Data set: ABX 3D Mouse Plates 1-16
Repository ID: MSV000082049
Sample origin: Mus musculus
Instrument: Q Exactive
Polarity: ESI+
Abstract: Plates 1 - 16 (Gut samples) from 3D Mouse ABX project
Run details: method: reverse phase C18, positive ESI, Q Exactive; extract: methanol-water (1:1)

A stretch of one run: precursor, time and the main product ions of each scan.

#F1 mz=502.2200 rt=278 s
minor (<10%) at m/z 86.096, 479.207, 484.305.
major (>10%) at m/z 413.268, 423.164, 425.177, 443.188, 444.193, 461.198.

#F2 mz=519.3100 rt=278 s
minor (<10%) at m/z 104.107, 448.297.
major (>10%) at m/z 447.294, 519.314.

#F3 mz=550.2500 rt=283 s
minor (<10%) at m/z 105.070, 159.117, 407.167, 425.176, 510.224.
major (>10%) at m/z 86.097, 409.183, 427.194, 445.204, 446.208, 463.215, 509.220.

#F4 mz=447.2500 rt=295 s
minor (<10%) at m/z 84.045, 130.050, 391.158, 393.211, 410.187, 411.171, 412.223, 430.234.
major (>10%) at m/z 411.222, 429.232, 447.246.

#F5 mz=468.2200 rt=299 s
minor (<10%) at m/z 205.017, 389.155, 392.161, 393.153, 405.148, 425.178, 428.199, 431.188, 448.189, 463.225.
major (>10%) at m/z 176.985, 391.161, 407.167, 409.182, 410.186, 427.193, 445.203, 447.182.

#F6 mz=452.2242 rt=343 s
minor (<10%) at m/z 307.114, 333.131, 395.168, 409.181.
major (>10%) at m/z 311.257, 335.146, 411.199, 429.209, 430.214.

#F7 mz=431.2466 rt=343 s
minor (<10%) at m/z 169.028, 183.835, 361.993, 375.163, 414.240.
major (>10%) at m/z 395.229, 413.238, 413.297, 431.248.

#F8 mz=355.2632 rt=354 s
major (>10%) at m/z 67.055, 69.070, 81.070, 83.086, 93.070, 95.086, 97.102, 107.086, 109.102, 119.086, 121.101, 133.101, 135.117, 145.101, 147.117, 159.118, 161.133, 355.261.

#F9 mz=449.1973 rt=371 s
minor (<10%) at m/z 136.931, 155.011, 183.042, 246.989, 393.171.
major (>10%) at m/z 154.942, 172.952, 190.963, 210.968, 228.979, 431.188, 449.198.

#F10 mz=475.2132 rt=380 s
minor (<10%) at m/z 81.070, 98.984, 136.931, 137.001, 155.011, 192.957, 321.211, 419.186, 434.208.
major (>10%) at m/z 154.942, 172.953, 190.963, 210.968, 228.979, 339.222, 433.200, 457.206, 475.214.

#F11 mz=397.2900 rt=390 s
minor (<10%) at m/z 52.038, 53.022, 85.034.
major (>10%) at m/z 119.086, 397.290.

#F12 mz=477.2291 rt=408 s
minor (<10%) at m/z 108.883, 246.990, 275.755, 341.237, 421.204, 450.277.
major (>10%) at m/z 136.931, 154.942, 172.953, 190.962, 210.968, 228.979, 477.230.
